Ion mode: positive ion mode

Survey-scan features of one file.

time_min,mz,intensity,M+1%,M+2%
9.00,167.993,3.8e3,-,-
9.01,149.931,1.7e4,-,-
9.01,220.023,5.0e3,-,-
9.02,405.260,8.3e3,-,-
9.02,806.564,3.9e3,50,-
9.02,732.551,3.8e3,-,-
9.02,236.073,3.7e3,-,-
9.03,229.139,5.8e3,-,-
9.08,581.370,4.2e3,-,-
9.12,217.104,6.0e3,-,-
9.14,759.571,6.8e3,-,-
9.17,758.567,1.7e4,-,-
9.18,147.931,1.7e4,-,-
9.18,217.107,6.3e3,-,-
9.19,780.548,9.7e3,45,-
9.24,220.023,4.6e3,-,-
9.33,217.104,6.7e3,-,-
9.45,166.102,5.7e3,-,-
9.45,429.371,7.5e3,30,-
9.50,310.313,9.7e3,-,-
9.50,280.099,8.2e3,-,-
9.50,167.994,6.4e3,-,-
9.50,141.001,6.3e3,-,-
9.50,339.350,4.0e3,-,-
9.51,581.363,4.8e3,-,-
9.52,229.142,7.2e3,-,-
9.54,405.259,8.0e3,-,-
9.55,553.389,1.2e4,29,11
9.56,531.405,5.8e3,-,-
9.66,229.142,6.6e3,-,-
9.66,220.023,4.3e3,15,-
9.68,217.107,8.3e3,-,-
9.73,217.104,8.1e3,-,-
9.74,220.026,4.6e3,-,-
9.76,229.139,6.7e3,-,-
9.76,429.372,4.3e3,29,8
9.78,217.107,8.5e3,-,-
9.79,220.023,4.3e3,-,-
9.84,217.104,8.0e3,-,-
9.88,229.139,6.9e3,-,-
9.92,220.023,4.4e3,-,-
10.00,209.203,2.0e4,-,-
10.00,284.296,1.7e4,-,-
10.00,310.313,7.4e3,-,-
10.00,393.213,6.9e3,-,-
10.00,316.934,6.7e3,-,-
10.00,167.994,5.1e3,-,-
10.00,280.097,4.9e3,-,-
10.00,212.073,4.1e3,-,-
10.02,229.139,7.9e3,-,-
10.03,229.142,7.6e3,-,-
10.04,123.091,1.1e4,-,-
10.07,109.076,4.9e3,-,-
10.09,236.073,4.7e3,13,-
10.13,166.106,6.9e3,-,-
10.16,558.485,4.3e3,39,-
10.16,217.107,9.6e3,-,-
10.16,236.070,4.9e3,-,-
10.19,532.385,6.4e3,-,-
10.19,220.023,4.9e3,-,-
10.22,229.142,8.0e3,-,-
10.24,532.378,5.7e3,-,-
10.27,236.073,4.5e3,-,-
10.35,236.070,4.7e3,-,-
10.38,236.073,4.7e3,-,-
10.40,581.367,4.2e3,-,-
10.41,166.107,6.1e3,-,-
10.50,393.213,8.3e3,-,-
10.50,280.096,5.4e3,-,-
10.51,111.091,1.4e4,8,-
10.51,138.103,7.9e3,-,-
10.51,150.102,6.6e3,-,-
10.53,125.085,2.1e4,-,-
10.53,97.076,6.7e3,-,-
10.58,149.931,1.0e4,-,-
10.58,229.139,9.4e3,-,-
10.58,326.875,5.8e3,14,-
10.58,636.531,4.9e3,-,-
10.58,669.417,2.3e4,30,-
10.58,361.235,1.7e4,-,-
10.58,121.966,1.3e4,-,-
10.58,359.240,1.3e4,18,-
10.58,236.070,1.1e4,-,-
10.58,713.444,9.3e3,-,-
10.58,879.739,7.7e3,50,-
10.58,532.384,7.6e3,33,-
10.58,301.075,6.4e3,18,-
10.58,123.963,5.8e3,-,-
10.58,447.901,4.3e3,-,-
10.58,191.128,4.2e3,-,-
10.58,441.295,4.2e3,-,-
10.58,204.122,3.8e3,-,-
10.59,158.963,2.2e4,-,-
10.59,217.104,1.5e4,-,-
10.59,148.087,1.0e4,-,-
10.59,576.410,9.1e3,-,-
10.59,189.113,6.5e3,-,-
10.59,907.768,5.7e3,-,-
10.59,162.103,4.2e3,-,-
10.59,177.113,4.1e3,-,-
10.59,437.236,1.5e4,18,-
10.59,854.564,1.2e4,-,-
10.59,524.275,8.7e3,-,-
10.59,213.114,4.4e3,-,-
10.60,793.558,2.1e4,-,-
10.60,884.602,2.1e4,37,-
10.60,802.538,2.0e4,-,-
10.60,818.597,1.8e4,30,-
10.60,912.519,1.8e4,-,-
10.60,816.578,1.5e4,29,-
10.60,896.542,1.1e4,-,-
10.60,309.088,1.1e4,-,-
10.60,721.472,9.2e3,-,-
10.60,860.614,9.1e3,46,-
10.60,666.485,8.6e3,-,-
10.60,722.503,7.9e3,-,-
10.60,803.516,3.9e3,-,-
10.60,494.808,2.2e4,-,-
10.60,793.068,2.1e4,60,-
10.60,791.559,1.8e4,78,-
10.60,830.561,1.7e4,-,-
10.60,779.052,1.6e4,-,-
10.60,385.902,1.5e4,-,-
10.60,751.049,1.4e4,54,-
10.60,426.318,1.3e4,37,-
10.60,764.051,1.2e4,134,-
10.60,477.756,1.2e4,-,-
10.60,257.939,1.2e4,-,-
10.60,842.522,1.2e4,-,-
10.60,772.058,1.1e4,-,-
10.60,765.057,1.0e4,-,-
10.60,765.549,8.9e3,-,-
10.60,786.065,8.7e3,-,-
10.60,216.950,8.4e3,-,-
10.60,240.965,8.4e3,-,-
10.60,822.637,7.8e3,-,-
10.60,729.579,7.7e3,-,-
10.60,199.951,7.5e3,-,-
10.60,807.082,7.3e3,-,-
10.60,416.789,6.3e3,-,-
10.60,738.526,6.0e3,-,-
10.60,529.724,5.5e3,-,-
10.60,526.290,5.0e3,-,-
10.60,522.353,4.5e3,-,-
10.61,392.280,2.3e4,-,-
10.61,405.787,2.3e4,44,-
10.61,362.238,2.2e4,21,-
10.61,836.614,2.2e4,-,-
10.61,392.778,2.2e4,-,-
10.61,577.521,2.1e4,36,-
10.61,731.596,2.1e4,-,-
10.61,385.753,2.0e4,33,-
10.61,736.586,1.9e4,-,-
10.61,717.584,1.9e4,-,-
10.61,815.694,1.8e4,32,-
10.61,424.777,1.8e4,-,-
10.61,404.785,1.8e4,61,-
10.61,797.622,1.8e4,-,-
10.61,730.545,1.7e4,-,-
10.61,702.546,1.7e4,-,-
10.61,425.784,1.5e4,-,-
10.61,463.742,1.3e4,-,-
10.61,838.630,1.3e4,-,-
10.61,490.812,1.2e4,-,-
10.61,339.220,1.2e4,-,-
10.61,381.740,1.2e4,51,-
10.61,410.762,1.1e4,-,-
10.61,364.261,1.1e4,-,-
10.61,331.842,1.1e4,-,-
10.61,336.219,1.1e4,-,-
10.61,575.503,1.1e4,36,-
10.61,361.272,1.1e4,-,-
10.61,380.266,1.0e4,-,-
10.61,689.560,1.0e4,-,-
10.61,408.771,1.0e4,-,-
10.61,425.310,9.9e3,-,-
10.61,461.801,8.4e3,-,-
10.61,422.761,8.4e3,-,-
10.61,346.257,7.7e3,-,-
10.61,716.515,7.2e3,-,-
10.61,387.771,6.5e3,-,-
10.61,497.199,6.5e3,-,-
10.61,345.209,5.9e3,-,-
10.61,391.268,5.6e3,-,-
10.61,445.823,5.1e3,-,-
10.61,856.575,5.1e3,-,-
10.61,422.230,5.0e3,-,-
10.61,548.409,4.7e3,-,-
10.61,370.357,4.4e3,-,-
10.61,247.891,2.3e4,-,-
10.61,627.531,2.0e4,-,-
10.61,502.294,1.5e4,-,-
10.61,605.550,1.4e4,37,-
10.61,248.900,1.3e4,-,-
10.61,143.979,1.1e4,-,-
10.61,382.747,1.1e4,40,-
10.61,379.249,9.8e3,-,-
10.61,394.748,9.3e3,54,-
10.61,601.518,8.8e3,39,-
10.61,476.307,8.8e3,-,-
